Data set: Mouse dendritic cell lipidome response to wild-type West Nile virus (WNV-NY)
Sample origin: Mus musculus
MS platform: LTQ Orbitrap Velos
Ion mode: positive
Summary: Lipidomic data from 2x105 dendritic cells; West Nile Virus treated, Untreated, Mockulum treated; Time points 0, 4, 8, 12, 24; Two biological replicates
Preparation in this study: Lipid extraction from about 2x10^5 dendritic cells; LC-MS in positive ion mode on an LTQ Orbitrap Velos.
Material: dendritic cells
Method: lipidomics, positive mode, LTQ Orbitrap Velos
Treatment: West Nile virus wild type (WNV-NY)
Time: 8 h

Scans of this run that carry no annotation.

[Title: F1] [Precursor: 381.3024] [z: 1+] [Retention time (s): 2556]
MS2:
245.2096;46
253.3171;49
261.2350;69
267.1885;135
269.3187;113
309.3486;78
320.0235;55
321.2390;257
322.2743;65
323.2900;107
335.3916;88
337.1526;65
338.3889;92
340.6641;49
345.2664;284
363.3526;1000
364.3163;182
365.3387;58

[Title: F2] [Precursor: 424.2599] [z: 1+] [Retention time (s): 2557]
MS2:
234.1281;77
236.2494;80
306.3607;58
309.0604;72
326.3487;71
335.2213;105
337.2192;110
360.1593;150
361.2023;134
364.3363;57
368.2175;123
369.1755;103
377.2560;57
379.3212;144
382.1712;157
406.4041;855
407.3528;1000
415.9028;84

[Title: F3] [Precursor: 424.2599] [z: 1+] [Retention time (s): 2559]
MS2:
156.9886;55
255.0548;76
294.3568;128
295.2380;63
348.4212;57
349.0536;99
361.2448;166
365.2570;141
370.2857;65
379.2874;96
380.0934;101
382.3947;77
388.1164;69
396.2889;59
405.8271;357
406.4609;317
407.3585;1000
415.9086;55

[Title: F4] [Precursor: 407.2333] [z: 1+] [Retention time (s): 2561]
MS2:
104.9023;22
108.9787;71
111.1181;986
136.9740;1000
155.9825;24
164.9691;158
169.0196;23
182.1672;20
182.9799;349
358.3527;21

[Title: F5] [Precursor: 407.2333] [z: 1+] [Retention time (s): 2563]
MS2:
111.0886;78
164.8702;27
182.9208;142
249.1433;20
277.0746;219
295.1013;1000
389.3721;23

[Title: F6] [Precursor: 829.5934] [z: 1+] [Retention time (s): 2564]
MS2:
203.1033;120
219.2144;1000
523.5897;91
545.4608;171
546.5656;111
551.6276;151
571.6958;149
572.8043;187
573.6610;563
574.5118;92
587.5995;113
678.1998;165
744.7260;125
768.6493;130
771.4673;138
799.3771;169
811.7039;482
812.7152;350

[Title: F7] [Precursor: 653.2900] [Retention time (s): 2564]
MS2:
329.1003;60
385.1635;36
409.0668;48
541.1627;264
597.2260;1000
653.2892;984

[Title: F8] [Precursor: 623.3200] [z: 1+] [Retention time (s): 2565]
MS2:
117.0111;63
147.1187;43
215.1446;26
244.9989;24
271.2088;60
272.2118;49
273.2147;38
280.1205;38
361.1033;28
378.1019;26
417.1609;38
433.1587;83
434.1619;208
435.1632;107
454.1283;25
510.1972;37
511.1972;55
623.3232;1000

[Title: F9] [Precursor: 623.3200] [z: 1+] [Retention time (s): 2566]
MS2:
216.2317;62
272.2372;111
273.2476;67
280.1770;82
335.2382;76
336.2414;128
337.2606;105
417.1547;408
429.2224;68
433.3118;78
434.2060;136
435.2205;141
510.2924;251
511.2865;355
566.2703;444
567.2748;1000
605.2197;147
606.2698;85

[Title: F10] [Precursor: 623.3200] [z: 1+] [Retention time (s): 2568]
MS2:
216.1866;44
272.2827;61
279.1416;52
336.3064;61
337.2715;101
361.2055;63
417.1783;481
429.2786;83
433.2210;135
434.2518;130
435.3247;71
510.2785;257
511.2476;391
565.4670;65
566.2805;287
567.3090;1000
605.4574;160
606.5455;60

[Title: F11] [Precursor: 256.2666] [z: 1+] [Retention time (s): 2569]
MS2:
140.0936;94
142.1388;168
168.0576;219
170.9006;98
173.2132;151
184.2312;106
195.1900;144
196.2153;688
199.0935;130
200.0349;227
206.2055;132
213.2311;125
220.1896;320
224.2259;506
226.0044;159
228.1394;206
238.1360;1000
239.1836;210

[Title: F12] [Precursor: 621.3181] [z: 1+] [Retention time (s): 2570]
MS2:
147.1183;30
159.0822;32
193.0431;23
213.1660;32
215.1454;87
223.0542;102
241.1976;19
243.1768;32
271.2086;180
279.1173;176
335.1807;127
377.0956;32
397.0659;17
433.1587;222
453.1276;112
509.1905;292
565.2539;51
621.3167;1000

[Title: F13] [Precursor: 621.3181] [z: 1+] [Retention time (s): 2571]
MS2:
215.0785;40
241.1445;74
271.1699;139
279.0455;62
335.1434;185
433.1724;165
453.1318;49
509.1993;464
564.2116;23
565.2719;1000

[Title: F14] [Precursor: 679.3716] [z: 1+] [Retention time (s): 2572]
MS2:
335.2596;114
393.3347;156
491.2676;155
505.4918;138
545.3768;117
547.3835;146
551.5208;111
577.7056;168
591.4565;235
606.2286;122
621.2901;373
633.6386;117
635.4868;112
652.0615;149
657.3835;129
661.3661;1000
662.4974;432
672.1376;162

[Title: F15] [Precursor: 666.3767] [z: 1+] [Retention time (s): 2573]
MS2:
215.1450;27
223.0538;34
271.2087;72
279.1171;89
335.1806;108
433.1582;54
453.1275;68
509.1903;382
565.2539;157
621.3165;1000

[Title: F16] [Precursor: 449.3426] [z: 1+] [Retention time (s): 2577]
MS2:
179.0586;602
196.9538;131
253.2246;131
287.2390;115
337.0962;175
363.1390;324
364.2351;121
385.9228;127
389.4430;214
393.2999;280
403.2403;360
405.3908;157
430.7430;226
431.5246;1000
432.4166;495
433.2224;349
434.6574;157
440.7218;439

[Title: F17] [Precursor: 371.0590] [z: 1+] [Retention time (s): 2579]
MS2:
147.1369;23
195.1051;211
241.2511;34
259.2448;90
268.9722;39
286.9892;26
294.9746;123
310.9844;98
328.9973;1000
353.1681;241
355.0808;666

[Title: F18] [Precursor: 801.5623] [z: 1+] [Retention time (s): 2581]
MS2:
203.1296;50
219.0917;1000
495.2210;36
495.9266;36
523.4740;81
531.4668;34
544.5236;46
545.5403;172
546.4727;57
559.6796;51
573.6125;85
728.4397;154
743.3894;33
744.4480;39
757.5544;132
765.8558;81
783.7144;258
784.5667;395

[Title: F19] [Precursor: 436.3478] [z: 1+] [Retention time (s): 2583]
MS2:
211.0497;37
322.9970;109
323.9272;36
324.9153;109
326.0881;24
337.1524;24
376.3174;39
378.2137;39
391.2894;1000
391.9635;42
400.4660;36
418.4515;168
419.4356;95
427.8105;75

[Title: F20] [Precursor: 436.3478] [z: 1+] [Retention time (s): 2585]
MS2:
322.8828;52
324.9500;85
376.4328;23
377.3058;26
391.2887;1000
392.1386;29
418.3886;108
419.3658;123
428.1412;32

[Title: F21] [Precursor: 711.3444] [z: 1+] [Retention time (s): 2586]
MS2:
229.2541;338
329.3053;451
345.2609;227
401.3251;202
405.2592;169
426.9235;241
513.2448;162
647.0402;325
651.4102;280
653.4954;839
654.3079;159
655.0090;232
667.5468;461
672.1193;623
676.2266;266
693.4999;1000
694.6781;507
699.5284;497

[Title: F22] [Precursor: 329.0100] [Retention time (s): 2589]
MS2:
98.9853;1000
116.9691;20
174.9941;271
176.9910;91
195.0383;255
251.0029;22
252.9997;27
268.2661;120
268.9532;34
310.9981;22

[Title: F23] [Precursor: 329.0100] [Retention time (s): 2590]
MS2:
175.0052;104
177.0016;52
251.0052;506
252.1105;41
253.0108;1000
255.1573;38
268.3278;140
269.2459;33
311.0670;156

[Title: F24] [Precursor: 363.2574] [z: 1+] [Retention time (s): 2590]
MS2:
90.9882;147
125.0853;136
149.0249;1000
153.0412;127
160.1156;126
227.2296;153
244.0910;124
299.7060;157
306.2451;142
345.1931;147
345.3175;177
350.8853;140

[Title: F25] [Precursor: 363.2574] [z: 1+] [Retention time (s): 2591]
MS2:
89.0699;71
99.0970;484
133.0225;97
148.9971;328
195.0900;416
233.1544;81
247.0597;1000
257.2138;78
265.1290;287
279.0864;107
301.2472;86
303.0536;152
305.1092;110
307.0453;77
317.2146;105
327.1215;174
345.2559;688
346.0820;253

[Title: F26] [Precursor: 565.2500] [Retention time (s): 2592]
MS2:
215.1660;38
241.2420;49
258.8350;34
271.1349;168
279.1414;31
282.2789;44
295.2532;25
309.2987;96
335.1966;241
371.2014;76
435.4429;32
453.2097;151
507.3054;40
509.2045;1000
520.2889;34
547.4277;65
548.3413;126
556.5237;40

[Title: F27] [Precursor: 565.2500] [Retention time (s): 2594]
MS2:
179.0757;32
215.0755;64
241.1146;72
271.3296;89
279.1868;52
281.3161;53
282.2819;28
309.2577;30
327.3396;47
335.1183;180
377.0630;39
420.4183;26
453.2836;35
505.2762;35
509.2039;1000
529.5599;33
547.4065;154
548.3708;101

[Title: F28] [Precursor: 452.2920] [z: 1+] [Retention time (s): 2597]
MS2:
221.1706;51
223.0206;235
239.2177;51
241.1119;49
279.2175;74
293.9392;47
389.3337;62
392.4362;55
393.4175;50
397.1111;875
405.7818;143
407.2481;1000
408.1716;51
411.3181;66
418.3465;59
434.3457;511
435.3451;778
443.9362;44

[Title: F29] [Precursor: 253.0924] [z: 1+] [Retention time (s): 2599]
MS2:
109.1399;100
137.1596;52
147.1422;52
151.0957;46
167.1863;42
169.1774;73
175.1340;154
177.0907;168
179.1235;121
193.0527;421
195.0952;218
197.1763;121
207.1975;154
211.1618;285
217.2340;155
221.2589;62
235.2618;1000
236.2394;106

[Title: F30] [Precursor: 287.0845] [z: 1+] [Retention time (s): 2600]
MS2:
153.0514;51
171.1765;41
175.0580;147
177.0592;1000
178.0320;112
186.9361;37
189.0639;40
191.0461;58
213.0806;152
225.0360;277
229.0717;41
231.1186;123
243.2401;45
259.1841;114
269.2001;814
270.1328;74
271.0070;52
277.8015;117

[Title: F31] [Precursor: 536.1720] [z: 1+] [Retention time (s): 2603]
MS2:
149.0463;493
167.0572;228
221.0871;100
223.0658;98
225.0451;52
239.0976;67
281.0539;427
299.0648;1000
341.0226;54
344.9800;233
355.0732;30
359.0315;189
415.0403;425
503.1078;30

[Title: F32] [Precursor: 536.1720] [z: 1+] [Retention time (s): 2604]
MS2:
281.0032;246
299.2096;24
491.4114;26
503.1724;362
519.0869;1000
520.1297;25

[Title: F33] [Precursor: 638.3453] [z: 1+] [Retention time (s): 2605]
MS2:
95.0894;25
133.0873;70
177.1145;36
283.7445;25
284.9068;26
295.1044;25
305.8633;26
311.2995;56
316.9763;26
338.0379;38
383.7554;27
393.0904;83
394.0958;43
445.6863;25
525.1877;69
526.1888;255
581.2485;150
582.2518;1000

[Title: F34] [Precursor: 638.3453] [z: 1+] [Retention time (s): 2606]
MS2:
526.2131;30
581.3646;159
582.2516;1000
583.4096;49
593.4510;33
603.4763;24
620.5237;69
621.3976;425
629.7704;53

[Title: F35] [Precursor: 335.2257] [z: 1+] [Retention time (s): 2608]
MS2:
69.0865;80
133.0372;118
149.0302;439
195.2042;379
205.0930;292
215.2500;76
223.0835;296
233.2169;216
251.1989;208
256.9761;236
275.2106;149
277.2195;72
279.1389;294
299.2610;160
305.2219;76
317.2417;1000
318.2273;250
326.8260;114

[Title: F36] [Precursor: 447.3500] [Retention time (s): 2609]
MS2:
99.1042;121
141.0613;516
149.0364;75
289.2009;730
307.1911;329
329.3611;46
343.2247;75
363.2347;34
387.2198;39
388.3458;71
389.4410;55
402.8084;85
404.7826;39
419.7593;33
428.4584;54
429.4509;184
431.0569;1000
432.3731;38

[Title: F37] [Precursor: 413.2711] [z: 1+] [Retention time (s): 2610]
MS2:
171.0106;157
210.1911;138
229.2751;95
255.1953;149
269.3036;136
273.0999;425
301.1112;1000
302.1160;108
311.1226;99
313.1643;257
338.3239;118
339.2892;113
351.2370;93
353.3273;236
355.1734;93
391.6545;189
395.3951;747
396.3511;262

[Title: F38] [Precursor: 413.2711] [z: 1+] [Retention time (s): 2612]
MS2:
129.0891;95
171.0562;458
255.2680;133
268.2118;96
273.1786;266
299.1703;88
300.3003;113
301.1114;1000
324.3620;104
329.2006;215
346.2862;101
353.3807;300
355.2415;129
368.3988;227
371.1976;329
385.3889;145
394.3701;107
395.3885;791

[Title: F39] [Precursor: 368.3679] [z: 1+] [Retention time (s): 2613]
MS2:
209.0541;101
228.1998;141
230.1640;162
238.2833;118
256.2656;162
269.2578;113
279.2016;127
281.2812;102
305.2945;119
307.2815;231
308.2491;258
322.2666;200
323.3067;275
324.3851;291
327.2235;823
336.3635;110
350.4000;903
351.2828;1000

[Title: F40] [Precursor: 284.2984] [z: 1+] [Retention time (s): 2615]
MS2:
85.0569;49
102.1326;260
114.0867;112
121.0562;95
153.1820;57
154.0476;59
158.1369;533
177.0428;67
193.2025;49
214.1339;143
222.0407;54
227.2416;63
241.1980;51
248.2093;195
249.3045;334
256.3000;574
266.3256;747
267.2342;1000

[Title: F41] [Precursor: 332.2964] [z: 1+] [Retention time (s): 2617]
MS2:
107.1040;657
108.0894;254
109.0975;229
121.0192;120
131.0443;180
192.0269;226
239.0693;162
253.0616;122
254.0616;335
255.0522;141
256.0803;348
262.2280;158
269.2900;273
273.2255;227
287.1068;676
290.2084;743
314.2535;978
315.1566;1000

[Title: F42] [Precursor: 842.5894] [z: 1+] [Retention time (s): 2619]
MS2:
537.3289;302
558.2528;297
573.6337;640
581.8869;209
585.5437;673
586.6276;349
587.5029;331
599.7783;611
719.5272;214
757.7463;640
763.4545;230
775.1034;211
806.6204;208
811.9324;223
814.5428;194
824.3134;1000
825.5413;514
826.2032;535

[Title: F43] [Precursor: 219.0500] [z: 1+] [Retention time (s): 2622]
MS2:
95.0502;73
105.0459;89
141.0019;604
219.0496;1000

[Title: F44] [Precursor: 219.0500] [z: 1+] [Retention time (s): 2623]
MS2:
77.0263;99
105.0252;36
121.0412;97
125.0172;61
135.1087;142
141.0590;1000
149.0925;83
160.0715;135
161.2042;36
170.1742;62
177.1359;271
191.1931;181
201.1662;374

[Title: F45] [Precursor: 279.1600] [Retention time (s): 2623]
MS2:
95.0866;306
109.1026;382
121.1025;280
123.1173;348
149.0243;1000
149.1328;278
223.0554;745
224.1677;292

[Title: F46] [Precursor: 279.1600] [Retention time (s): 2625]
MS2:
87.0673;46
95.0964;75
113.1221;58
123.0903;72
149.0518;566
167.0899;221
179.2188;105
189.1386;59
205.1219;1000
219.1626;152
223.1497;278
234.1183;46
235.2224;78
237.1457;105
243.1486;130
252.1938;103
261.2516;703
262.1768;61

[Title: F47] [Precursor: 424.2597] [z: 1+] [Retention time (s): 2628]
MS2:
137.0691;93
139.0674;74
186.1308;53
238.2604;70
240.1799;64
280.2036;102
295.2202;68
312.3880;88
347.0879;98
349.2151;85
351.3697;65
364.3223;265
365.1275;77
378.1969;53
379.3126;339
383.2800;84
406.3567;627
407.3149;1000

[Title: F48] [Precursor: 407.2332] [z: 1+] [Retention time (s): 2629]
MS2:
92.9160;27
108.9788;46
111.1181;964
133.0868;30
136.9739;1000
144.1381;27
144.9092;23
164.9691;140
182.9800;379
295.1057;29

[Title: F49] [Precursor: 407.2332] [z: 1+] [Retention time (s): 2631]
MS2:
111.1033;103
164.9780;27
182.9618;164
249.1580;26
277.0771;218
295.1162;1000
389.4601;24

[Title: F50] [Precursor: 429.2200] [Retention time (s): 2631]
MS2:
98.9854;224
149.0465;39
167.0573;16
208.9556;134
225.0439;9
231.0068;6
260.2995;5
317.0886;94
318.9276;25
341.0216;58
359.0321;167
429.2150;1000

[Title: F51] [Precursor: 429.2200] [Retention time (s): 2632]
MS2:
209.0001;100
317.2350;146
318.9048;1000
319.9436;25
341.0392;633
342.1810;41
371.3080;27
393.0786;25
411.3720;137
412.1419;54

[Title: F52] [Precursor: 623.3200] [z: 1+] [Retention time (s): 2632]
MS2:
117.0114;53
216.1493;20
217.1520;22
223.0535;24
271.2064;38
272.2122;48
273.2145;35
280.1223;30
336.1868;25
361.1000;28
377.0990;19
417.1628;25
433.1594;84
434.1617;154
435.1652;106
510.1947;35
511.1943;64
623.3234;1000

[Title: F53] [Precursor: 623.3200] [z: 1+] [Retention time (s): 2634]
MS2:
241.2514;112
271.3350;74
272.2190;119
336.2218;142
337.2229;106
361.2227;110
417.2219;493
429.2968;59
433.0971;113
434.2555;199
435.2318;100
509.2596;68
510.3716;187
511.2377;552
566.3428;418
567.3148;1000
577.4266;89
605.5823;141

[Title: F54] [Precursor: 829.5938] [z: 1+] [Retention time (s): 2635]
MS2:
219.1996;604
545.4800;316
557.5443;168
559.7374;163
560.7493;113
572.7098;191
573.5474;1000
574.5588;162
586.5211;148
653.6180;149
687.4535;134
771.7589;133
773.6362;250
792.8279;143
803.4709;125
810.9752;166
811.7224;529
812.5056;292

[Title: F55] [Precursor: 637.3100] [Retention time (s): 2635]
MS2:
147.1174;23
337.0262;103
393.0905;238
469.1224;50
525.1849;419
581.2486;1000
637.3111;105

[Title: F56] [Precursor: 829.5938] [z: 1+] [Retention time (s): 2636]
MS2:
219.1214;671
453.1019;129
456.4209;133
544.4287;127
546.6161;160
551.4401;267
559.5359;161
560.4634;153
572.4329;368
573.5854;1000
574.6038;172
600.5122;165
745.9185;190
769.7355;106
771.3262;154
785.3098;147
811.1418;600
812.4391;312

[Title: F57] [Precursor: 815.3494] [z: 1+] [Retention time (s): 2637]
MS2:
195.0744;1000
311.3514;136
545.5488;153
558.8738;150
559.7255;527
573.5236;406
586.5544;137
588.0173;122
621.4619;309
630.8169;148
701.0741;155
754.7924;122
767.2805;118
771.8646;137
780.3522;142
797.5773;757
798.2640;233
799.5326;129

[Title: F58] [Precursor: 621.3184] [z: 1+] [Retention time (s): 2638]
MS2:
147.1186;29
159.0825;36
193.0434;25
213.1662;34
215.1456;99
223.0545;101
243.1772;31
271.2089;184
279.1176;176
295.1135;17
335.1810;132
377.0957;31
397.0641;20
433.1591;218
453.1278;123
509.1911;321
565.2554;51
621.3174;1000

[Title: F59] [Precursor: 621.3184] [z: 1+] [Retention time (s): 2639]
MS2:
215.1221;41
241.1601;67
243.1567;21
271.2134;140
279.0833;53
335.1816;184
433.1823;144
453.1669;47
509.2212;446
565.2731;1000

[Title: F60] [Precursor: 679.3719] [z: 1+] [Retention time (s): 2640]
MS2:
162.8895;161
289.2877;112
334.9539;104
465.0761;184
475.2295;141
531.5198;119
571.8148;198
581.3209;101
594.0677;103
607.2790;411
616.6484;137
635.2831;265
643.4163;449
654.2046;256
658.2422;109
659.2100;195
661.5032;359
662.5739;1000

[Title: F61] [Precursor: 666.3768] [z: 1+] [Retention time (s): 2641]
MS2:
215.1448;29
223.0542;33
271.2089;64
279.1173;99
335.1803;107
433.1583;46
453.1274;56
509.1904;372
565.2543;169
621.3167;1000

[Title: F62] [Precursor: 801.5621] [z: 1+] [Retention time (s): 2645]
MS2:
203.1479;84
219.0845;1000
448.8653;26
504.2728;31
545.5396;202
559.9194;91
566.6478;27
573.6483;73
639.7273;20
683.3999;21
728.5648;80
741.7883;28
765.4894;24
770.6963;23
783.3695;100
784.4991;540

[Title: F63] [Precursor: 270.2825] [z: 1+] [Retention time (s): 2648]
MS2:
111.1223;84
137.1702;42
159.1092;157
174.1764;43
182.2139;54
206.1364;54
209.1098;68
210.2220;199
214.1235;239
223.1140;68
224.2025;188
238.1893;48
239.2883;72
240.2345;158
242.1994;162
243.0421;96
252.2304;1000
253.1376;550

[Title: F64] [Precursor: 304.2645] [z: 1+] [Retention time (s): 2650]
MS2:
123.1318;92
151.1664;101
159.0996;85
205.9691;37
216.2541;43
219.1944;121
227.1690;140
228.1198;70
241.2230;80
244.1584;203
246.2153;177
247.1836;84
259.2492;173
268.3333;394
270.2092;108
276.2706;80
286.1854;1000
287.2623;360

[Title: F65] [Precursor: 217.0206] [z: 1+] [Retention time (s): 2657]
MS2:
111.0914;142
133.0763;233
143.0823;274
147.1656;263
155.0512;967
156.9801;532
158.0214;652
172.0964;206
173.0838;1000
175.0021;137
176.0467;475
185.1016;199
199.1789;750

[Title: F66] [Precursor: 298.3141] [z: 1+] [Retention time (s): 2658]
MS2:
167.1911;59
168.1930;94
193.2238;91
199.2119;194
204.9067;58
207.1696;89
226.2598;91
231.1750;83
236.1703;60
238.2854;128
240.1753;145
241.0975;61
242.2666;91
253.1073;210
254.8039;77
256.2812;123
280.3376;1000
281.2653;257

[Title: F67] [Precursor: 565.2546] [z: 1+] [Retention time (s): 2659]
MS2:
179.0909;48
215.2618;37
241.1775;34
271.1763;137
279.0522;51
281.3065;30
299.3717;28
309.3496;80
335.1112;144
453.1540;127
480.7081;25
504.9021;38
509.2031;1000
529.2028;41
546.7606;20
547.5558;97
548.3874;95

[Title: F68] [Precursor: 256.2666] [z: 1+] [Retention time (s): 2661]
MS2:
102.0902;84
105.1430;91
127.0102;67
148.0246;91
159.0907;76
160.0540;110
164.0990;66
167.1740;72
180.0068;115
192.0562;117
196.1129;121
202.1683;91
210.1664;88
211.1022;89
228.1996;506
238.1909;1000
239.1786;616
240.0314;120

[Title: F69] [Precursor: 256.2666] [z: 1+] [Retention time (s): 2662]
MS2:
105.1029;51
142.1083;99
149.1239;158
161.0231;249
185.0766;51
193.9995;47
196.1127;97
197.1875;78
199.1109;76
210.2135;143
224.2228;416
228.1457;178
238.2169;1000
239.2414;404
247.1844;279

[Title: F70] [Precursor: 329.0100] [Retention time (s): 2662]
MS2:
98.9853;1000
174.9940;262
176.9909;136
195.0381;137
252.9998;34
268.2662;120
268.9529;21

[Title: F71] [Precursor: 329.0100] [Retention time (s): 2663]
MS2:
99.0838;25
174.8719;122
177.0236;54
250.9857;492
252.9522;1000
253.8713;21
268.3306;99
269.2148;22
311.3121;76

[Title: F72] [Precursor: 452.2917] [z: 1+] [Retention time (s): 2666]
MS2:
186.1905;77
222.9692;267
246.1761;175
279.1212;115
323.3119;63
340.2090;251
367.1914;145
377.2492;62
379.4246;78
395.3866;64
397.1774;1000
407.2141;761
411.3196;159
417.2975;79
433.0191;105
434.3263;593
435.3795;776
444.1190;176

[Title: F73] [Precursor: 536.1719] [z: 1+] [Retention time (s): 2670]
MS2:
149.0465;509
167.0573;247
221.0863;75
223.0661;98
225.0450;78
239.0973;72
281.0542;417
299.0648;1000
326.9700;30
341.0215;42
344.9799;351
355.0726;39
359.0317;135
415.0412;205

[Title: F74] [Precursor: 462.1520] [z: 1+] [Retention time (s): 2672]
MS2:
254.2474;27
290.2515;25
292.2237;39
314.2000;24
320.3849;37
342.0954;27
353.1440;33
358.4127;29
361.2404;30
370.8159;56
399.3928;29
402.3745;82
404.2234;27
409.2923;27
417.2761;45
418.1630;62
430.3129;35
445.2639;1000
